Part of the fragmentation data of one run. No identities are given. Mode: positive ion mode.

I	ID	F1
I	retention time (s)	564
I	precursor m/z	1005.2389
1005.2399 : 999
1003.2455 : 670
1002.9711 : 22
1002.9429 : 19
1002.5507 : 16
1002.2563 : 41
1001.2557 : 17
560.4960 : 27
429.0880 : 16
357.0470 : 20
355.0694 : 21
301.0638 : 17
226.9558 : 42
167.0564 : 16
158.9639 : 24

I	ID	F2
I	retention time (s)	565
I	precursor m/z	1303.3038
1303.2921 : 999
1301.3086 : 633
1301.0520 : 50
1300.2643 : 39
1233.2433 : 44
624.8566 : 48
616.1047 : 39
561.5169 : 58
560.4895 : 50
543.1180 : 42
498.8963 : 53
498.8469 : 39
430.9179 : 115
373.0895 : 41
362.9292 : 145
355.0558 : 69
250.1659 : 39
226.9486 : 102

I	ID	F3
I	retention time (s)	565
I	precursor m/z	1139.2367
1137.2292 : 999
1136.2753 : 79
1006.2567 : 69
1006.1642 : 66
1005.2610 : 75
1004.2573 : 133
1003.2679 : 118
1003.2311 : 70
561.5267 : 64
560.4783 : 77
430.9208 : 115
430.8969 : 75
362.9229 : 147
352.9007 : 73
299.0724 : 95
294.9397 : 193
226.9502 : 344
200.9525 : 95

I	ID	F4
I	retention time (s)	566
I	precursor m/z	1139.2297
1139.2410 : 999
1137.2285 : 901
1137.0414 : 176
1136.2725 : 57
1006.2502 : 77
1005.2776 : 74
1004.2708 : 83
560.4897 : 73
372.0774 : 61
361.0309 : 64
327.1466 : 72
294.9474 : 60
226.9481 : 296
167.0412 : 58

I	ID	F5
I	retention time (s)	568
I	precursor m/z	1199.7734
1199.7777 : 999
1198.1964 : 64
1197.7872 : 41
1197.6996 : 17
1197.5100 : 19
1197.2102 : 61
1063.1864 : 20
1062.2230 : 26
1061.2330 : 17
907.7397 : 16
812.5327 : 18
812.4616 : 17
560.5142 : 17
430.9249 : 16
301.0625 : 15
239.0987 : 15
226.9524 : 40
132.0991 : 44

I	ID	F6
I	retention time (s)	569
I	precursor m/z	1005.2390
1005.2520 : 914
1003.5328 : 27
1003.2524 : 999
1002.9433 : 29
1002.2770 : 103
1002.1447 : 37
1001.2511 : 71
1001.1603 : 36
731.5471 : 36
489.2801 : 40
301.0674 : 35
299.0619 : 27
295.9447 : 35
294.9460 : 47
270.9783 : 31
226.9533 : 531
226.9001 : 47
158.9652 : 116

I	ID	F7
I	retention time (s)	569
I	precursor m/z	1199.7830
1199.7776 : 999
1198.2302 : 232
1197.7839 : 118
1197.7269 : 98
1197.2288 : 146
1197.1913 : 126
1063.2323 : 88
1062.2485 : 52
1062.2054 : 50
1061.2593 : 103
822.5278 : 51
812.5078 : 70
430.9133 : 78
352.8836 : 46
226.9496 : 148
218.9241 : 47
216.9155 : 82
132.1015 : 107

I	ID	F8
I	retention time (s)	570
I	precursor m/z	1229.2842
1229.2870 : 999
1227.3096 : 630
1227.2543 : 617
1227.0851 : 115
1226.2960 : 209
1225.3282 : 106
1096.2708 : 120
1095.2896 : 179
1094.2822 : 306
1093.2911 : 423
1092.2916 : 435
1091.2753 : 323
1091.2301 : 207
1091.1697 : 84
420.9009 : 85
362.9230 : 166
299.0641 : 75
226.9511 : 116

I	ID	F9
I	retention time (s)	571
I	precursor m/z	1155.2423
1155.2349 : 610
1153.2490 : 999
1153.0303 : 57
1152.2935 : 268
1152.1864 : 165
1152.1229 : 44
1151.2765 : 124
1093.2931 : 52
1092.2977 : 120
1091.2872 : 114
615.1276 : 42
595.1272 : 101
541.1228 : 117
467.0998 : 48
362.9238 : 45
226.9540 : 93
158.9629 : 44
151.0217 : 39

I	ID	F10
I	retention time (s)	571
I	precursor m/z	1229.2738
1229.2869 : 999
1227.2953 : 675
1227.2036 : 313
1226.3431 : 218
1226.2159 : 90
1225.3390 : 133
1225.2853 : 175
1095.2900 : 116
1095.2502 : 73
1094.2766 : 233
1093.2926 : 292
1092.3033 : 332
1092.1752 : 98
1091.2892 : 371
420.8784 : 77
362.9272 : 86
352.8862 : 107
226.9513 : 163

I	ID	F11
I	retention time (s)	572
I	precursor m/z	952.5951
950.5576 : 83
788.5136 : 53
747.5076 : 59
649.5062 : 72
563.2255 : 61
327.0615 : 98
326.0595 : 999
308.0479 : 97
291.0395 : 54
290.0377 : 346
239.0900 : 64
237.0795 : 226
228.0893 : 126
226.9480 : 102
206.0197 : 216
164.0089 : 64
158.9647 : 121
120.9682 : 51

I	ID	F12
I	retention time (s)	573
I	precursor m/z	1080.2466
1080.2375 : 989
1078.2668 : 999
1078.1437 : 290
1077.2499 : 775
1077.0934 : 89
808.4641 : 106
404.9164 : 92
396.8813 : 73
362.9212 : 76
355.0704 : 99
336.9186 : 151
314.0747 : 81
299.0596 : 177
270.9737 : 228
239.0884 : 120
226.9518 : 543
216.9194 : 153
200.9528 : 236

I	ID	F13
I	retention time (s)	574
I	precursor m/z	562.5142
562.5132 : 999
560.4966 : 867
560.3769 : 59
560.3090 : 36
560.2418 : 63
559.4017 : 37
245.8585 : 35
226.9494 : 71
173.0779 : 45
135.0020 : 40

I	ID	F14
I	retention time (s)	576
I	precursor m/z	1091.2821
1091.2798 : 999
430.0957 : 51
429.0931 : 75
373.0757 : 87
372.0967 : 86
371.1062 : 106
360.0304 : 100
359.0246 : 67
357.0705 : 117
356.0764 : 89
355.0660 : 199
300.0687 : 54
299.0607 : 162
285.0114 : 60
239.0988 : 77
239.0751 : 74
237.0804 : 200
226.9545 : 137

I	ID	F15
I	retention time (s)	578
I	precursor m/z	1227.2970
1227.2958 : 999
1225.3113 : 567
1225.0831 : 35
1095.2716 : 36
1094.2721 : 38
1093.2954 : 91
1093.2567 : 74
1092.2980 : 68
1091.2784 : 70
1091.2300 : 39
373.0828 : 37
371.0974 : 90
360.0121 : 36
357.0688 : 53
356.0713 : 46
355.0729 : 72
239.0940 : 57
226.9558 : 44

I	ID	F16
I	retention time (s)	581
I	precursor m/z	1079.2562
1079.2651 : 999
1077.2708 : 778
721.3992 : 47
694.7730 : 45
640.4626 : 49
615.1241 : 64
541.0994 : 75
430.9061 : 63
388.9212 : 47
371.1020 : 49
355.0773 : 86
299.0559 : 44
241.0876 : 63
239.0634 : 44
226.9536 : 123
219.9284 : 49
158.9693 : 108

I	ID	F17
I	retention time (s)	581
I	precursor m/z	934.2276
934.2281 : 184
932.2252 : 784
932.0106 : 31
931.2230 : 999
930.2249 : 466
929.2405 : 28
627.5389 : 29
326.0631 : 25

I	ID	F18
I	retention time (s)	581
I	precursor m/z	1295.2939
1229.3086 : 121
1228.3190 : 196
1227.3142 : 280
1226.3132 : 333
1225.3046 : 258
731.1476 : 138
730.1497 : 188
729.1545 : 268
617.1395 : 95
616.1353 : 114
615.1418 : 300
543.1220 : 278
542.1211 : 473
541.1182 : 999
541.0452 : 106
468.1032 : 139
467.0990 : 274
285.0285 : 116

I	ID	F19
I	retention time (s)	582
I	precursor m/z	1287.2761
1287.2598 : 999
1285.2623 : 511
1230.3157 : 101
1230.2539 : 109
1228.2880 : 179
1227.3252 : 108
1227.2736 : 93
1226.3368 : 169
1226.2479 : 98
1225.2965 : 242
1092.2769 : 137
729.1518 : 197
541.1262 : 249
467.0805 : 155
357.0672 : 96
285.0322 : 108
225.0393 : 95
218.9251 : 101

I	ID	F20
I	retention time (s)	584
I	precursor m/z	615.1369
615.1368 : 999
420.9893 : 19
358.0670 : 20
357.0650 : 54
356.0658 : 27
355.0688 : 27
305.0190 : 9
301.0587 : 27
300.0607 : 21
299.0618 : 20
287.0051 : 17
286.0093 : 14
285.0092 : 22
241.0916 : 21
240.0944 : 20
239.0938 : 35
169.0568 : 10
167.0578 : 28

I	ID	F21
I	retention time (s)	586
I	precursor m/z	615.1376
615.1376 : 999
420.9901 : 23
358.0669 : 28
357.0667 : 76
356.0683 : 42
355.0652 : 28
305.0179 : 14
301.0616 : 32
300.0620 : 25
299.0617 : 32
287.0069 : 29
286.0090 : 16
285.0075 : 33
241.0940 : 26
240.0964 : 21
239.0954 : 42
168.0563 : 17
167.0556 : 31

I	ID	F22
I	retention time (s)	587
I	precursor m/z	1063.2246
1063.2263 : 999
1061.6530 : 22
1061.2391 : 845
1061.0175 : 28
992.2126 : 24
931.2627 : 20
930.2756 : 26
929.2189 : 51
430.0823 : 22
420.8993 : 27
373.1053 : 42
371.0966 : 20
357.0508 : 48
355.0700 : 26
226.9541 : 59
216.9286 : 20
167.0620 : 23

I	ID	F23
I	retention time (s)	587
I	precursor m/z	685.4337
685.4337 : 999

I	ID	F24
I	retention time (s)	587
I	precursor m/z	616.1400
616.1399 : 999
422.0005 : 33
420.9978 : 33
359.0546 : 35
358.0715 : 69
357.0650 : 55
356.0677 : 38
303.0151 : 27
301.0579 : 81
300.0652 : 42
299.0605 : 51
288.0102 : 27
287.0039 : 45
285.0192 : 26
241.0936 : 47
240.0995 : 42
239.0976 : 75
167.0545 : 37

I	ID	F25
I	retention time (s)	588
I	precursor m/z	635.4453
635.4434 : 999
621.4304 : 31
620.4213 : 144
620.3547 : 32
605.4146 : 41
605.3696 : 34
580.3748 : 22
579.3748 : 34
578.3681 : 54
563.3611 : 19
393.3109 : 18
244.1424 : 43
243.1343 : 308
243.0777 : 22
228.1147 : 67
226.9487 : 77
225.0460 : 18
158.9592 : 46

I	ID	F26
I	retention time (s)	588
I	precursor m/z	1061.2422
1061.2372 : 999
929.2464 : 37
431.0913 : 38
430.0674 : 47
429.0976 : 68
374.0759 : 40
373.0807 : 53
372.1028 : 51
371.1043 : 65
361.0266 : 43
357.0663 : 59
356.0712 : 69
355.0717 : 182
301.0533 : 38
300.0656 : 49
299.0611 : 66
226.9509 : 53
225.0513 : 38

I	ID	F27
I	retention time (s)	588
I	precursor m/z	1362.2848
1362.2865 : 137
1231.3182 : 62
1231.2694 : 55
1230.2888 : 127
1229.2977 : 326
1228.2947 : 465
1227.3024 : 719
1227.1241 : 85
1226.3121 : 999
1225.3115 : 813
1225.1035 : 77
729.1431 : 87
617.1389 : 76
616.1358 : 64
543.1140 : 86
542.1234 : 67
541.1272 : 134
359.0582 : 80

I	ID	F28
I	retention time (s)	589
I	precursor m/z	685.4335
685.4343 : 999

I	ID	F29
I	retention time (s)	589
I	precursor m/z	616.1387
616.1432 : 999
359.0595 : 66
358.0662 : 52
357.0649 : 78
346.9784 : 33
302.0582 : 35
301.0563 : 52
300.0692 : 49
299.0636 : 36
289.0063 : 38
287.9996 : 33
286.9955 : 45
286.0164 : 33
241.0946 : 97
240.0978 : 52
239.0949 : 33
169.0517 : 52
167.0547 : 69

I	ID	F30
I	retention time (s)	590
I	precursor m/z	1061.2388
1061.2303 : 999
431.0823 : 57
429.0965 : 70
373.0921 : 94
371.0997 : 119
361.0178 : 55
360.0118 : 52
359.0294 : 128
357.0510 : 70
356.0751 : 67
356.0468 : 67
355.0697 : 201
355.0210 : 55
301.0604 : 54
300.0594 : 69
299.0700 : 100
226.9533 : 97
223.0602 : 51

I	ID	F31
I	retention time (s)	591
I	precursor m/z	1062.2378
1062.2377 : 999
928.2485 : 62
927.2392 : 72
431.0839 : 63
429.0829 : 58
373.0752 : 45
371.1046 : 49
361.0154 : 60
360.0192 : 50
359.0266 : 57
357.0609 : 86
356.0660 : 81
355.0600 : 100
299.0664 : 54
226.9567 : 83
226.9366 : 72
223.0650 : 58
167.0528 : 63

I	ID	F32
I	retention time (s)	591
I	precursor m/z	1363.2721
1363.2675 : 218
1361.2295 : 70
1361.1676 : 74
1231.2863 : 57
1230.2927 : 223
1229.3075 : 354
1229.1584 : 91
1228.3082 : 670
1227.3022 : 733
1227.1370 : 89
1226.3007 : 999
1226.1469 : 110
1225.3083 : 604
730.1476 : 58
729.1378 : 63
542.1173 : 89
541.1233 : 105
541.0889 : 110

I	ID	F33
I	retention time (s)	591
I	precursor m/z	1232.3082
1232.2952 : 172
1230.2990 : 685
1229.3024 : 999
1229.0563 : 36
1228.3020 : 834
1228.0205 : 30
1227.3042 : 411
1227.1624 : 57

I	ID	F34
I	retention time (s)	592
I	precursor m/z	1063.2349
1063.2250 : 999
1061.2289 : 853
1061.0127 : 55
931.2200 : 27
929.2421 : 37
928.2419 : 97
927.2338 : 36
429.0224 : 30
373.0971 : 90
361.0200 : 37
359.0273 : 74
357.0592 : 66
356.0649 : 35
355.0660 : 50
300.0661 : 29
299.0655 : 62
299.0267 : 30
226.9556 : 36

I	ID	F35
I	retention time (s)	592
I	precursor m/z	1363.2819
1363.2742 : 206
1361.2698 : 114
1361.2007 : 100
1361.1288 : 66
1232.3019 : 66
1231.3068 : 97
1230.3096 : 173
1229.3049 : 384
1228.2971 : 689
1227.3005 : 999
1227.1361 : 72
1226.3247 : 698
1226.1694 : 168
1225.3015 : 654
729.1327 : 86
615.1424 : 85
541.1185 : 153
362.9161 : 67

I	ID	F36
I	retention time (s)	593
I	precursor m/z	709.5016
707.1688 : 51
663.4713 : 75
643.5103 : 75
643.4169 : 40
642.5109 : 539
641.5090 : 999
641.3613 : 106
607.4013 : 59
552.3402 : 46
551.3207 : 93
529.4936 : 39
528.3227 : 42
495.2687 : 164
200.9462 : 60

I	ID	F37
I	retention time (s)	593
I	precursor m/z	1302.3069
1302.3215 : 999
1231.2905 : 172
1231.1996 : 104
1230.3081 : 180
1229.3127 : 95
1229.2574 : 116
732.1208 : 103
731.1530 : 113
660.1167 : 111
545.1219 : 250
544.1236 : 166
543.1116 : 308
542.1202 : 150
541.1238 : 133
541.0840 : 98
468.0854 : 99
356.0725 : 113
101.0649 : 130

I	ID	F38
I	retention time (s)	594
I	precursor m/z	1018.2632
1018.2666 : 999
789.5277 : 29
788.4979 : 30
431.0948 : 37
430.0621 : 29
429.0822 : 34
373.0887 : 35
372.0963 : 30
371.1052 : 29
359.0249 : 35
355.0713 : 65
300.0535 : 48
299.0521 : 39
239.0911 : 56
237.0804 : 56
226.9460 : 39
225.0443 : 33
216.9203 : 30

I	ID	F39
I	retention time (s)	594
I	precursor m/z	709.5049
663.4520 : 72
643.5116 : 154
642.5156 : 337
642.4432 : 178
641.5181 : 999
608.4040 : 42
607.3868 : 45
607.3110 : 45
552.3380 : 118
551.3263 : 73
495.2621 : 56
495.1791 : 41
440.1724 : 42
226.9547 : 45
200.9495 : 90
107.9693 : 45

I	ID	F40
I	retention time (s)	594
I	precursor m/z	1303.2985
1303.3040 : 999
1301.3108 : 575
1232.3202 : 62
1232.2672 : 78
1231.3014 : 128
1230.2933 : 71
733.1584 : 60
732.1454 : 63
618.1107 : 60
546.1436 : 61
545.0676 : 85
544.1278 : 96
543.1276 : 86
542.1010 : 80
541.1100 : 100
418.9754 : 78
167.0594 : 56
101.0708 : 76

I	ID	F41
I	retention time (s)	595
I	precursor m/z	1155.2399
1155.2539 : 909
1153.2550 : 999
1153.0986 : 173
1152.2833 : 438
1152.1819 : 156
1151.2703 : 200
1021.2493 : 204
1021.1611 : 85
1020.2728 : 367
1020.2182 : 259
1019.2693 : 659
1018.2715 : 494
1017.2649 : 716
595.1377 : 94
541.1258 : 102
521.1113 : 81
362.9205 : 73
226.9571 : 171

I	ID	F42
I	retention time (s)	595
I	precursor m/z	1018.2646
1018.2618 : 999
431.0873 : 21
429.0872 : 22
373.0887 : 30
371.1013 : 32
361.0197 : 21
360.0364 : 27
359.0259 : 34
357.0705 : 46
356.0706 : 40
355.0625 : 58
301.0556 : 24
300.0591 : 22
299.0589 : 29
239.0826 : 39
237.0802 : 84
226.9487 : 27
225.0439 : 20

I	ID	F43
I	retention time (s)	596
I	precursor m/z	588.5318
588.5300 : 999
530.1015 : 48
264.2856 : 48
259.0216 : 51
254.2409 : 59
218.9299 : 48
208.1979 : 136
200.9526 : 58
158.9624 : 48

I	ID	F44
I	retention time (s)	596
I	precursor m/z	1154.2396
1154.2445 : 857
1152.2439 : 504
1152.1583 : 80
1151.2717 : 364
1091.3197 : 88
1021.2505 : 298
1020.2504 : 542
1019.2544 : 919
1019.0924 : 163
1018.8079 : 69
1018.2646 : 999
1018.0665 : 98
1017.2571 : 855
951.4830 : 68
541.1208 : 90
431.0971 : 65
239.0993 : 83
226.9551 : 165

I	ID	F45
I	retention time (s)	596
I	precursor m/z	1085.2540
1021.2718 : 203
1020.2651 : 446
1019.2637 : 931
1018.2646 : 824
1017.2675 : 999
615.1483 : 239
595.1350 : 235
543.1149 : 219
542.1168 : 406
541.1221 : 734
522.1061 : 313
521.1078 : 713
468.0963 : 194
467.1017 : 291
447.0967 : 249
355.0712 : 181
299.0599 : 182
237.0787 : 185

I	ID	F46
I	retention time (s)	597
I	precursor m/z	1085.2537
1021.2523 : 268
1020.2625 : 452
1019.2620 : 999
1018.2595 : 832
1017.2617 : 842
617.1468 : 171
615.1439 : 158
597.1304 : 129
595.1301 : 188
543.1204 : 314
542.1158 : 502
541.1148 : 956
523.1069 : 225
522.1102 : 404
521.1110 : 713
467.1003 : 241
447.0910 : 372
299.0569 : 165

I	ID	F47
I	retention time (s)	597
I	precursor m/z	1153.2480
1153.2434 : 882
1151.2964 : 395
1151.2362 : 324
1151.0787 : 58
1022.2354 : 110
1021.2714 : 127
1020.2568 : 446
1020.0661 : 64
1019.9321 : 53
1019.2531 : 757
1019.0676 : 86
1018.2658 : 999
1018.1848 : 286
1017.2615 : 927
1017.1328 : 181
355.0685 : 64
239.0995 : 77
226.9550 : 108

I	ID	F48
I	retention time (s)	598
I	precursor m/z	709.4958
707.1859 : 46
663.4260 : 45
643.5178 : 88
642.5103 : 350
641.5134 : 999
641.3408 : 60
641.2424 : 56
640.5599 : 99
551.3528 : 57
551.2736 : 57
551.2465 : 47
495.2629 : 59
439.1876 : 59
337.2745 : 42
226.9500 : 75
200.9518 : 68

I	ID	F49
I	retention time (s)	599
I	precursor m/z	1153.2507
1153.2556 : 999
1151.2661 : 610
1151.0850 : 68
1022.2585 : 88
1021.2544 : 200
1021.1038 : 55
1020.2641 : 261
1019.2575 : 526
1018.2680 : 861
1017.2677 : 752
788.5238 : 65
540.8849 : 55
489.0692 : 59
466.9462 : 58
355.0656 : 53
299.0589 : 84
239.0804 : 58
226.9516 : 207

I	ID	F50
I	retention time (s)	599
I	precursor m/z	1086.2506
1021.2634 : 234
1020.2394 : 373
1019.2690 : 621
1018.2662 : 999
1017.2622 : 836
615.1470 : 201
543.1122 : 354
542.1313 : 216
541.1177 : 705
522.1075 : 228
521.1027 : 426
468.0953 : 220
467.0923 : 241
447.0867 : 308
359.0297 : 206
356.0674 : 186
355.0678 : 287
226.9497 : 245

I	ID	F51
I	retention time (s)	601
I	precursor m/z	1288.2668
1288.2490 : 999
1286.2731 : 680
1285.2648 : 538
1227.3063 : 115
1226.3074 : 140
1226.2430 : 119
1225.3130 : 285
1018.2638 : 183
1017.2617 : 111
729.1415 : 119
615.1279 : 126
542.1416 : 136
542.1038 : 142
541.1167 : 623
467.1016 : 139
467.0611 : 115
359.0585 : 108
285.0280 : 130

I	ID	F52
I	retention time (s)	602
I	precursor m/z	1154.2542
1154.2653 : 999
1152.2670 : 628
1152.1597 : 151
1151.9487 : 68
1151.2731 : 515
1151.1073 : 111
1021.2615 : 130
1020.2595 : 247
1019.2598 : 368
1019.1888 : 165
1018.2562 : 326
1017.2612 : 456
430.9154 : 85
373.0800 : 66
362.9265 : 67
336.9278 : 69
270.9815 : 69
135.0011 : 82

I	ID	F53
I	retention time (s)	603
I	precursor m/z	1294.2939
1228.3104 : 189
1228.2627 : 150
1227.2952 : 274
1226.3048 : 203
1225.3165 : 208
729.1447 : 218
617.1349 : 180
616.1389 : 151
615.1378 : 256
543.1202 : 350
542.1198 : 388
541.1191 : 999
469.1043 : 152
468.0981 : 201
467.0943 : 339
359.0570 : 156
285.0392 : 153
226.9533 : 137

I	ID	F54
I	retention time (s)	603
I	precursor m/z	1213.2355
1213.2480 : 999
1211.2599 : 369
1211.1688 : 217
1210.9659 : 68
1091.2924 : 83
1080.2725 : 62
1079.2755 : 81
1078.2573 : 118
1077.2515 : 104
566.8931 : 73
474.9469 : 73
430.9135 : 202
430.8531 : 62
362.9263 : 80
300.0540 : 66
239.0957 : 89
226.9504 : 207
158.9629 : 61

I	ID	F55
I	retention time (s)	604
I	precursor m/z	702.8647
642.5091 : 32
634.1003 : 36
430.8971 : 49
362.9327 : 71
294.9478 : 44
227.9408 : 46
226.9527 : 999
184.0749 : 105
158.9667 : 244

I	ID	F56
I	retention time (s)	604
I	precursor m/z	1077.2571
1077.2675 : 999
1074.2788 : 55
1019.2822 : 46
466.9005 : 54
430.9043 : 138
430.0970 : 65
429.0922 : 91
375.1054 : 47
373.0783 : 72
371.0954 : 78
362.9217 : 70
360.0263 : 46
357.0661 : 89
355.0691 : 220
270.9820 : 76
239.0736 : 45
226.9518 : 431
158.9626 : 87

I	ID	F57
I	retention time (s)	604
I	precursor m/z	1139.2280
1139.2328 : 999
1137.2437 : 966
1137.1919 : 489
1136.2736 : 149
1135.2522 : 100
1079.2720 : 63
728.7483 : 84
692.4675 : 61
598.8522 : 71
552.8033 : 61
472.8409 : 63
430.8747 : 84
362.9274 : 62
294.9221 : 64
283.0548 : 67
270.9827 : 69
239.1097 : 66
226.9484 : 160

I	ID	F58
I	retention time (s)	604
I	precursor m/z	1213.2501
1211.2526 : 999
1211.1700 : 599
1211.1044 : 186
1211.0338 : 127
1081.2694 : 133
1080.2590 : 187
1079.2631 : 532
1078.2557 : 557
1078.1974 : 189
1078.1115 : 123
1077.2578 : 533
1020.1874 : 128
542.0890 : 135
541.1153 : 221
430.9116 : 140
362.9160 : 147
239.0793 : 174
226.9513 : 572

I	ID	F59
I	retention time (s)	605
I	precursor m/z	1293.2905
1291.2776 : 215
1290.2246 : 340
1289.2252 : 216
1288.2446 : 185
1228.2993 : 347
1227.3246 : 279
1227.2594 : 215
1226.3016 : 298
1225.3245 : 296
731.1520 : 200
730.1527 : 214
729.1577 : 327
615.1357 : 362
543.1216 : 296
542.1176 : 539
541.1191 : 999
541.0391 : 199
467.1003 : 353

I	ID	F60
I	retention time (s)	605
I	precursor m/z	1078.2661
1078.2637 : 999
432.0858 : 15
430.0785 : 20
373.1006 : 32
372.0909 : 18
371.1044 : 35
362.9247 : 17
361.0313 : 15
359.0305 : 21
357.0692 : 47
356.0637 : 22
355.0658 : 55
336.9317 : 17
300.0622 : 26
299.0640 : 32
294.9353 : 26
239.0876 : 20
226.9533 : 50

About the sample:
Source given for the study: animalia
Mass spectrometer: maXis
Preparation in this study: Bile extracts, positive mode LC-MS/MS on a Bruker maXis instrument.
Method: positive mode LC-MS/MS, maXis
Material: bile
Project: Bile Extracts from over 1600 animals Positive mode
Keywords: Bile Acids, Animals, Bile Salts
